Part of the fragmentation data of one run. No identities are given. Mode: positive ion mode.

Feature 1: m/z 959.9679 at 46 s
596.9480 [64], 599.9412 [132], 657.9319 [92], 665.6343 [66], 693.9544 [68], 704.3884 [60], 881.7729 [70], 901.9704 [70], 958.0048 [189], 959.9647 [999]

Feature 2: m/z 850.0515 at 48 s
245.9334 [55], 317.9458 [60], 431.9519 [55], 459.9604 [48], 543.9625 [73], 563.9512 [69], 675.9863 [195], 808.0026 [999], 808.9980 [247], 850.0405 [450]

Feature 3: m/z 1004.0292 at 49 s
291.1883 [57], 293.1788 [59], 565.9602 [95], 567.9492 [65], 695.1890 [62], 754.4108 [61], 793.8004 [42], 943.9885 [999], 945.0003 [320], 945.9995 [48]

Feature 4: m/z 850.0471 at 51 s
299.9283 [69], 543.9573 [62], 563.9778 [77], 675.9680 [73], 676.0031 [68], 676.9956 [78], 808.0025 [999], 809.0039 [141], 809.9965 [58], 850.0541 [273]

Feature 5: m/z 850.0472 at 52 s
238.9551 [29], 317.9398 [31], 319.9322 [45], 329.1855 [28], 359.9423 [38], 656.0029 [33], 675.9900 [101], 808.0053 [999], 809.0158 [140], 850.0552 [240]

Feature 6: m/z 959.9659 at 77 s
200.9573 [131], 259.9289 [199], 456.1219 [216], 480.4943 [254], 509.8829 [288], 575.0021 [195], 827.9545 [165], 872.0289 [161], 958.0062 [728], 959.9644 [999]

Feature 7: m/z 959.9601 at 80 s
205.0539 [301], 447.9187 [341], 467.9533 [301], 622.0110 [329], 670.8345 [187], 677.3893 [210], 677.9597 [199], 861.8680 [210], 902.0301 [341], 958.0039 [999]

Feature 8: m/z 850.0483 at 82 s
299.9289 [42], 319.9305 [50], 440.0573 [42], 523.9523 [59], 564.9891 [44], 655.9662 [53], 675.9905 [102], 808.0004 [999], 809.0053 [127], 850.0541 [643]

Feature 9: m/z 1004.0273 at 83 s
84.0202 [60], 88.1086 [47], 549.8118 [47], 789.9777 [42], 885.5154 [57], 944.0006 [999], 944.9924 [345], 945.9700 [117], 946.3004 [54], 986.0134 [51]

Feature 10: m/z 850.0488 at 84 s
227.9268 [53], 239.9653 [58], 543.9644 [105], 563.9742 [56], 583.9776 [50], 675.9741 [96], 677.0128 [39], 808.0040 [999], 809.0067 [313], 850.0472 [469]

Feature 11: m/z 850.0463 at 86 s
243.9453 [43], 276.9701 [43], 411.9373 [52], 451.9560 [39], 543.9588 [41], 675.9738 [91], 695.9875 [62], 808.0032 [999], 809.0053 [125], 850.0538 [317]

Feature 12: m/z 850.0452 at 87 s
236.9626 [75], 319.9366 [111], 411.9351 [63], 563.9782 [75], 655.9500 [57], 675.9727 [110], 693.9714 [71], 808.0006 [999], 809.0112 [236], 850.0452 [525]

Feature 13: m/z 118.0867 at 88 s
118.0900 [999]

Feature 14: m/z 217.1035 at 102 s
105.0330 [999], 123.1166 [956]

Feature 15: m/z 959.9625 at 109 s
283.1646 [162], 377.8894 [172], 424.4645 [341], 487.4405 [262], 678.0015 [313], 703.4199 [172], 712.9750 [172], 713.9692 [180], 957.9740 [295], 959.9648 [999]

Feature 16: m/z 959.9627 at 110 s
424.4740 [127], 435.2485 [129], 457.7673 [138], 488.1505 [118], 520.8743 [111], 581.9298 [113], 805.4025 [109], 941.4752 [127], 957.9971 [505], 959.9665 [999]

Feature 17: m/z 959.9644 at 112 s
272.9463 [327], 321.9430 [162], 387.8554 [234], 465.5623 [198], 492.9247 [172], 856.6148 [176], 941.0107 [226], 941.5121 [162], 957.9913 [485], 959.9588 [999]

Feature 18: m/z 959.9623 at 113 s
268.9108 [282], 356.8988 [312], 424.4675 [246], 463.0923 [158], 545.9564 [141], 671.7185 [141], 692.9775 [286], 823.9395 [141], 902.0051 [427], 958.0058 [999]

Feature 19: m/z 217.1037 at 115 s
194.0026 [414], 217.1015 [999]

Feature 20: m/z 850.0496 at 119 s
245.9335 [88], 319.9355 [73], 449.9658 [75], 543.9678 [115], 563.9641 [77], 655.9564 [88], 675.9810 [171], 807.9980 [999], 809.0026 [249], 850.0483 [599]

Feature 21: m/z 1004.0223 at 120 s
209.0946 [47], 281.1769 [43], 413.2664 [39], 520.9387 [50], 527.9394 [63], 702.0103 [37], 943.9953 [999], 944.9972 [172], 945.0571 [103], 945.9980 [39]

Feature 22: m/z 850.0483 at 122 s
175.9844 [66], 228.9141 [70], 236.9578 [72], 543.9650 [85], 675.9753 [119], 693.9907 [74], 807.9986 [999], 809.0031 [220], 810.0089 [64], 850.0444 [606]

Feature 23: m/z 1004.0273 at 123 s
80.9485 [78], 83.0623 [73], 299.8896 [57], 508.8887 [74], 569.1921 [66], 653.0426 [53], 943.9865 [999], 944.0634 [132], 944.9772 [230], 945.9948 [58]

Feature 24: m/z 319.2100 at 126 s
93.0729 [59], 171.0994 [999], 234.0758 [110], 249.1480 [102], 257.0944 [130], 267.1588 [104], 277.2181 [75], 317.1509 [88]

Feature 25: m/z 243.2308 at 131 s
104.0750 [142], 199.0584 [192], 243.2346 [999]

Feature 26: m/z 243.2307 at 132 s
126.0560 [104], 173.1507 [36], 223.2111 [137], 243.2275 [999]

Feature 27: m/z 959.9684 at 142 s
365.1097 [566], 424.4636 [763], 475.7473 [947], 480.9881 [999], 677.9886 [566], 760.9860 [644], 789.9930 [723], 825.9478 [828], 881.9871 [657], 958.0031 [802]

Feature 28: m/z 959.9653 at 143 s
301.9175 [118], 409.0546 [136], 480.4915 [148], 621.9102 [164], 653.0298 [118], 690.1484 [129], 901.9641 [120], 902.0608 [125], 957.9963 [250], 959.9579 [999]

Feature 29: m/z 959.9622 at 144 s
209.0770 [165], 335.9084 [219], 449.1764 [156], 507.4935 [156], 636.9637 [150], 658.0016 [159], 797.0582 [144], 825.9793 [162], 958.0037 [315], 959.9617 [999]

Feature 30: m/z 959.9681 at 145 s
139.0478 [190], 232.9175 [212], 424.4676 [152], 451.9424 [171], 454.9387 [205], 657.9750 [137], 677.9893 [137], 845.9030 [137], 957.9766 [305], 959.9563 [999]

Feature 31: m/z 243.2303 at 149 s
135.1148 [268], 183.0643 [95], 210.8476 [178], 243.2285 [999]

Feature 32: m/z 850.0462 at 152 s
226.9310 [67], 482.9896 [65], 543.9694 [91], 563.9637 [114], 655.9794 [86], 675.9709 [155], 676.9967 [75], 808.0049 [999], 809.0059 [190], 850.0482 [353]

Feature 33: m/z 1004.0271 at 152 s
189.0127 [88], 401.1541 [52], 549.4360 [106], 624.1269 [66], 716.9874 [55], 748.4036 [66], 905.7505 [62], 943.9913 [999], 945.0050 [343], 946.0101 [65]

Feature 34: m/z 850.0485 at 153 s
227.9287 [40], 245.9370 [47], 391.9302 [48], 391.9818 [50], 436.9388 [38], 543.9481 [41], 675.9713 [53], 808.0048 [999], 809.0129 [159], 850.0511 [398]

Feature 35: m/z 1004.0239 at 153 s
229.9339 [129], 307.1116 [106], 540.5086 [101], 649.5829 [78], 805.1230 [64], 943.9887 [999], 944.7807 [71], 944.9934 [173], 945.9968 [92], 985.0234 [67]

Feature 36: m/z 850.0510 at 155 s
299.9234 [54], 359.9485 [67], 543.9612 [61], 583.9630 [55], 675.9775 [107], 676.9810 [62], 696.0039 [55], 808.0002 [999], 809.0055 [157], 850.0460 [503]

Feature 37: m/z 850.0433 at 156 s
227.9227 [59], 236.9622 [63], 523.9429 [57], 543.9553 [98], 584.9730 [57], 675.9875 [144], 693.9970 [57], 807.9980 [999], 809.0035 [142], 850.0464 [470]

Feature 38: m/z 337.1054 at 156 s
237.1514 [52], 293.1740 [109], 295.1590 [70], 296.0797 [43], 314.1474 [109], 315.1670 [68], 331.2187 [61], 335.1652 [61], 335.1953 [84], 337.1054 [999]

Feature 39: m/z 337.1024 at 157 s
139.0170 [85], 168.1154 [57], 291.1250 [99], 293.1737 [37], 297.3249 [81], 321.1516 [42], 334.9117 [72], 335.2507 [135], 337.1039 [999]

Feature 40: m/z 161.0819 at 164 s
129.0553 [999], 129.1380 [50]

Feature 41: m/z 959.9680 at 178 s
125.0306 [134], 339.2289 [127], 426.4740 [145], 491.8535 [164], 901.9860 [149], 940.9720 [125], 941.5032 [153], 957.9758 [145], 958.0284 [227], 959.9675 [999]

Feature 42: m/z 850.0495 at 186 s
245.9383 [65], 299.9265 [96], 320.9247 [91], 337.9437 [45], 359.9597 [50], 655.9800 [65], 675.9791 [200], 808.0067 [999], 808.9944 [164], 850.0442 [447]

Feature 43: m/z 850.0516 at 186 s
236.9627 [37], 245.9407 [75], 359.9480 [38], 563.9687 [52], 675.9869 [199], 676.9936 [40], 808.0001 [999], 808.9999 [111], 810.0123 [90], 850.0488 [544]

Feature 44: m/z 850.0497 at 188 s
299.9240 [51], 319.9375 [68], 348.9659 [43], 451.9568 [47], 543.9653 [55], 563.9715 [88], 675.9838 [143], 807.9974 [999], 809.0045 [167], 850.0447 [539]

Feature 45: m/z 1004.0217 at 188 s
84.0572 [123], 490.0128 [77], 509.1725 [82], 631.1238 [84], 715.8441 [81], 864.0198 [77], 927.1552 [90], 943.9887 [999], 944.9956 [202], 945.9917 [86]

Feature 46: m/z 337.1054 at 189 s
247.1298 [140], 257.1465 [166], 277.2155 [115], 311.1730 [128], 312.1908 [169], 335.2254 [217], 335.2735 [105], 337.1079 [999]

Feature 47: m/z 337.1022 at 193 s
185.1891 [753], 272.9698 [370], 313.2079 [999]

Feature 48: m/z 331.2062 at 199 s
85.1035 [115], 237.2158 [124], 251.1758 [131], 277.0949 [145], 280.0110 [154], 290.0207 [158], 312.2471 [158], 313.2116 [136], 329.1939 [271], 331.2061 [999]

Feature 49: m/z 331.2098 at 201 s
115.0763 [147], 189.0404 [165], 196.9826 [124], 229.1568 [121], 329.1873 [118], 331.2055 [999]

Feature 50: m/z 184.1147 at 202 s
143.0877 [209], 156.1397 [878], 159.9671 [187], 160.9690 [248], 161.0986 [999], 165.0892 [113], 184.1145 [817]

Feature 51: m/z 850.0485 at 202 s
245.9332 [59], 300.9430 [42], 307.9783 [42], 328.9712 [38], 543.9561 [49], 563.9579 [60], 675.9841 [139], 807.9970 [999], 809.0013 [137], 850.0394 [258]

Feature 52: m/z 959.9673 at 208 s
182.9668 [189], 238.0449 [148], 424.4975 [148], 464.1999 [156], 657.9792 [181], 678.9615 [171], 941.0068 [204], 957.9544 [189], 958.0020 [133], 959.9628 [999]

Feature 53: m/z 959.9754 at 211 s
279.1535 [338], 405.0898 [432], 517.3167 [290], 617.0904 [412], 622.9294 [317], 677.9720 [472], 769.9590 [310], 823.0063 [365], 940.9820 [452], 957.9568 [999]

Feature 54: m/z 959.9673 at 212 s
433.5023 [179], 435.1269 [169], 441.4405 [171], 480.4878 [270], 556.7289 [158], 678.0103 [234], 902.0084 [158], 941.0077 [166], 958.0047 [270], 959.9615 [999]

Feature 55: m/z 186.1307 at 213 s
117.9812 [157], 126.0566 [171], 163.1119 [410], 164.1159 [278], 186.1288 [999]

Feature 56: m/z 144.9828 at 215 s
121.0714 [138], 121.9669 [999], 135.0090 [50], 144.9868 [532]

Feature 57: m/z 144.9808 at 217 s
104.1581 [117], 121.9659 [999], 144.9845 [973]

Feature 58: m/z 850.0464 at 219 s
236.9687 [37], 245.9319 [77], 299.9250 [50], 451.9639 [40], 563.9782 [43], 583.9789 [53], 675.9963 [128], 808.0010 [999], 808.9999 [115], 850.0443 [362]

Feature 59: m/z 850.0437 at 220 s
236.9689 [42], 339.9377 [49], 391.9255 [57], 411.9377 [68], 431.9413 [44], 655.9804 [39], 675.9742 [138], 807.9944 [999], 809.0035 [163], 850.0390 [279]

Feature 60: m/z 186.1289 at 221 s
120.9761 [124], 130.0885 [86], 159.9772 [160], 163.1185 [152], 164.1146 [78], 169.0590 [92], 181.1258 [174], 181.9518 [88], 186.1293 [999]

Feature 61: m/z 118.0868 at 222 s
112.9749 [39], 118.0843 [999]

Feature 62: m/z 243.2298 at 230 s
95.0884 [999], 101.0586 [917], 153.1295 [803], 209.0701 [753], 221.0708 [507]

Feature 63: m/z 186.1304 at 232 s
125.0606 [126], 127.0920 [328], 145.1065 [63], 149.1310 [119], 163.1155 [999], 163.9368 [139], 164.1166 [129], 165.9247 [61], 181.1222 [148], 186.1290 [489]

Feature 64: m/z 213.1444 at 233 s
153.0482 [263], 162.0023 [52], 172.9506 [78], 185.1049 [58], 197.1218 [206], 213.1472 [999]

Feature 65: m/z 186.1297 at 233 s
105.0702 [241], 144.9841 [323], 145.1266 [46], 146.9559 [168], 153.0500 [250], 163.1154 [890], 164.1099 [376], 168.1108 [241], 181.1203 [336], 186.1318 [999]

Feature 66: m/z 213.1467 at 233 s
103.0741 [137], 113.0946 [130], 125.9835 [52], 195.1187 [112], 213.1503 [999]

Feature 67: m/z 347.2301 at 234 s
111.1167 [245], 231.0907 [171], 301.2041 [235], 302.1136 [132], 303.1909 [132], 347.2297 [999]

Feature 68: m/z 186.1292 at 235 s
125.0900 [132], 127.0928 [99], 128.0154 [55], 145.0528 [148], 161.9722 [118], 163.1177 [999], 181.1259 [238], 184.1255 [160], 186.1307 [659]

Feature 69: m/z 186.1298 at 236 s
89.0453 [129], 93.0430 [80], 127.0937 [104], 132.9702 [125], 163.1140 [999], 164.1173 [122], 181.0035 [87], 181.1040 [99], 181.1230 [365], 182.1242 [224]

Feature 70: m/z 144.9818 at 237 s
121.9653 [999], 131.9597 [194], 144.9813 [825]

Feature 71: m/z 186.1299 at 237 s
163.1116 [999], 163.7967 [45], 164.1165 [139], 181.1266 [438], 186.1286 [575]

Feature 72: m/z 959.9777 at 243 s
320.1895 [171], 322.1744 [210], 384.6893 [203], 413.9041 [193], 424.4681 [164], 474.1579 [207], 560.9418 [185], 957.8683 [161], 958.0045 [510], 959.9737 [999]

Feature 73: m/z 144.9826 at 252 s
121.9671 [999], 122.9634 [325], 129.0540 [138], 136.9730 [168], 144.9811 [574]

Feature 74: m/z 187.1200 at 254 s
163.1056 [999]

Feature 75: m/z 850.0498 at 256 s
230.9219 [58], 236.9563 [69], 267.0191 [57], 563.9740 [118], 655.9833 [59], 675.9977 [138], 808.0012 [999], 809.0098 [167], 809.9971 [79], 850.0562 [433]

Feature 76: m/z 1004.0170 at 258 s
311.2015 [105], 345.9516 [58], 421.2169 [84], 459.2302 [110], 531.0040 [82], 691.1716 [58], 733.9337 [64], 813.5015 [112], 943.9858 [999], 945.0046 [140]

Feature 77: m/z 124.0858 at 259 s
123.1205 [333], 124.0391 [268], 124.0883 [999]

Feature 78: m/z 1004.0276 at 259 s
157.0486 [84], 211.0965 [114], 485.2255 [96], 544.0142 [116], 586.7263 [80], 683.3040 [117], 718.8700 [74], 741.4227 [77], 943.9864 [999], 945.0032 [289]

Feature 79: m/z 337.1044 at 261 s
289.1252 [70], 293.1756 [82], 297.0996 [65], 313.1924 [103], 331.1162 [52], 331.2317 [93], 337.1076 [999]

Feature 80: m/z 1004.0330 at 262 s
301.1437 [93], 318.8122 [109], 437.0942 [112], 506.9462 [112], 521.9241 [107], 657.9803 [139], 750.8842 [83], 791.0262 [105], 943.9810 [999], 945.0080 [515]

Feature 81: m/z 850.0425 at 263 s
245.9340 [76], 299.9258 [150], 543.9540 [73], 563.9663 [156], 635.9728 [65], 655.9696 [74], 675.9788 [121], 807.9943 [999], 809.0018 [201], 850.0497 [397]

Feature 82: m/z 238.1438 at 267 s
95.0900 [151], 107.0861 [140], 121.1001 [124], 178.1194 [222], 181.0152 [127], 214.9625 [109], 220.1548 [138], 225.1145 [104], 238.1399 [999]

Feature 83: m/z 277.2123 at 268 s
82.0280 [776], 107.0739 [210], 153.0958 [999], 179.0900 [697], 195.1096 [697]

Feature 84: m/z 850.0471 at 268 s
230.9340 [62], 236.9603 [83], 635.9765 [73], 655.9663 [71], 675.9818 [105], 807.9983 [999], 808.9838 [234], 809.0611 [70], 810.0096 [87], 850.0448 [580]

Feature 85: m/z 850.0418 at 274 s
236.9596 [63], 245.9411 [85], 451.9642 [74], 523.9481 [64], 675.9728 [107], 676.0078 [126], 807.9984 [999], 808.9976 [129], 809.9958 [54], 850.0386 [357]

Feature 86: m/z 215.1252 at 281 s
105.0550 [999], 131.9285 [101], 174.9666 [128], 215.1233 [385]

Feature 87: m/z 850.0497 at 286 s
282.9812 [47], 288.0001 [61], 325.9414 [40], 431.9466 [45], 543.9617 [70], 675.9844 [63], 807.9951 [999], 809.0114 [76], 847.0275 [44], 850.0473 [493]

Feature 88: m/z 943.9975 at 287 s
259.9697 [65], 285.1779 [77], 412.9427 [80], 436.9722 [45], 544.8942 [103], 637.0382 [67], 712.9445 [59], 788.0230 [51], 890.0972 [67], 943.9949 [999]

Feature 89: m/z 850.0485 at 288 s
175.9921 [71], 236.9666 [95], 297.9266 [51], 471.9579 [52], 543.9659 [66], 655.9767 [57], 675.9735 [142], 808.0013 [999], 809.0081 [144], 850.0479 [629]

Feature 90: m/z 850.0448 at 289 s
258.9588 [92], 451.9573 [86], 471.9542 [58], 564.9952 [52], 635.9555 [58], 675.9681 [122], 676.9843 [62], 808.0041 [999], 809.0173 [263], 850.0483 [525]

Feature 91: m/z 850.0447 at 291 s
276.9848 [48], 299.9348 [44], 543.9712 [44], 563.9536 [49], 583.9699 [56], 675.9809 [88], 676.9855 [52], 808.0081 [999], 809.0040 [193], 850.0494 [699]

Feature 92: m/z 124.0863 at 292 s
123.0438 [271], 124.0396 [217], 124.0858 [999]

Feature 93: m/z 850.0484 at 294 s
228.9085 [54], 320.9235 [68], 431.9292 [43], 543.9631 [56], 563.9553 [51], 583.9734 [48], 675.9762 [149], 807.9922 [999], 808.9965 [263], 850.0394 [296]

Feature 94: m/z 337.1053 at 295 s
139.0175 [626], 213.1882 [826], 258.1702 [386], 311.1826 [892], 312.1804 [386], 333.1681 [466], 335.1914 [693], 335.2310 [759], 335.2953 [999]

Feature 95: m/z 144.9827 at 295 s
103.9558 [71], 104.0043 [134], 121.9659 [999], 144.9812 [938]

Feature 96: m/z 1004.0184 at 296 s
290.9971 [129], 481.2191 [96], 532.0234 [84], 623.9395 [109], 631.8538 [102], 680.0150 [82], 719.4226 [86], 870.9116 [84], 944.0045 [999], 945.0386 [145]

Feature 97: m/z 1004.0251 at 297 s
233.0847 [125], 275.0338 [76], 333.0501 [108], 428.7246 [82], 448.9595 [98], 536.7137 [101], 584.0402 [78], 943.9934 [999], 945.0040 [268], 945.9948 [131]

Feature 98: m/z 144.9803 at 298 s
121.9666 [999], 135.9409 [111], 144.9835 [879]

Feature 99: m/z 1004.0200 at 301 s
87.0567 [107], 282.0036 [118], 315.1555 [82], 511.3653 [91], 542.2372 [66], 590.9935 [64], 701.2007 [72], 863.3439 [61], 943.9838 [999], 944.9890 [202]

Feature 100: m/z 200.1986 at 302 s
160.9511 [193], 163.1503 [935], 173.0125 [999]

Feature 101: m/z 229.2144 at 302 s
228.2260 [812], 229.0262 [827], 229.2350 [999]

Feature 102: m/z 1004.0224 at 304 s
82.9457 [124], 326.8363 [83], 343.2171 [83], 508.9986 [104], 521.2852 [108], 606.3702 [76], 717.7405 [76], 903.9910 [113], 944.0019 [999], 944.9861 [364]

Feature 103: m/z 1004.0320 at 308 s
215.0532 [116], 268.9696 [70], 289.1154 [106], 317.2068 [123], 526.1296 [74], 819.8689 [80], 943.2785 [110], 944.0010 [999], 945.0110 [453], 983.2371 [99]

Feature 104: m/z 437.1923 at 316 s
166.9967 [71], 198.9257 [65], 252.8408 [65], 271.0037 [114], 301.2103 [76], 303.1282 [94], 340.2189 [58], 398.1906 [60], 435.2326 [149], 437.1879 [999]

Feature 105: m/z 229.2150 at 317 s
90.9763 [999]

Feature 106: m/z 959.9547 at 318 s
258.8479 [162], 329.1627 [226], 339.2293 [128], 825.9642 [159], 827.9943 [159], 870.9415 [138], 940.9653 [196], 941.4721 [189], 957.9868 [307], 959.9551 [999]

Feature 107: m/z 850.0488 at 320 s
258.9643 [50], 451.9491 [50], 543.9543 [52], 675.9808 [165], 676.9886 [53], 693.9834 [53], 807.9980 [999], 808.9948 [239], 809.9899 [63], 850.0459 [549]

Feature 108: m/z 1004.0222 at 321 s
169.1024 [102], 315.2207 [110], 363.0786 [106], 466.7017 [108], 595.0457 [106], 597.7079 [108], 627.3587 [106], 684.6788 [122], 943.9876 [999], 944.9941 [422]

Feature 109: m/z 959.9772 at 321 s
233.0101 [111], 283.9993 [166], 461.9016 [120], 534.9507 [160], 565.1337 [133], 581.9462 [160], 677.9795 [172], 791.9422 [163], 958.0021 [319], 959.9648 [999]

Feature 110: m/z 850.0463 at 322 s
348.9700 [92], 543.9586 [192], 635.9693 [86], 675.9856 [168], 696.0113 [73], 808.0032 [999], 809.0109 [181], 809.0674 [118], 810.0251 [108], 850.0550 [353]

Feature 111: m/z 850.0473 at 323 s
173.0807 [63], 320.9178 [63], 431.9529 [80], 451.9467 [67], 471.9742 [64], 583.9697 [71], 655.9862 [82], 675.9741 [166], 807.9995 [999], 809.0038 [193]

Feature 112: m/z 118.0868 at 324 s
89.9296 [145], 118.0853 [999]

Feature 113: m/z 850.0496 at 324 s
228.9064 [61], 258.9586 [60], 319.9366 [68], 320.9206 [70], 359.9393 [56], 655.9807 [56], 675.9855 [111], 807.9977 [999], 809.0007 [137], 850.0502 [521]

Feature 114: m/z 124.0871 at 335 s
123.0808 [117], 123.9665 [53], 124.0478 [136], 124.0901 [999]

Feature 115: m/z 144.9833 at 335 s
103.9561 [106], 114.9675 [87], 121.9670 [495], 144.9806 [999]

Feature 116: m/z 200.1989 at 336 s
107.0878 [142], 114.0930 [192], 155.0728 [210], 200.2026 [999]

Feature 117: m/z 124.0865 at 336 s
123.9623 [233], 124.0408 [132], 124.0882 [999]

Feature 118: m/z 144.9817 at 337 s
121.9649 [999], 121.9862 [50], 144.9807 [897]

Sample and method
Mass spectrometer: maXis
Sample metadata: run type: blank
Project: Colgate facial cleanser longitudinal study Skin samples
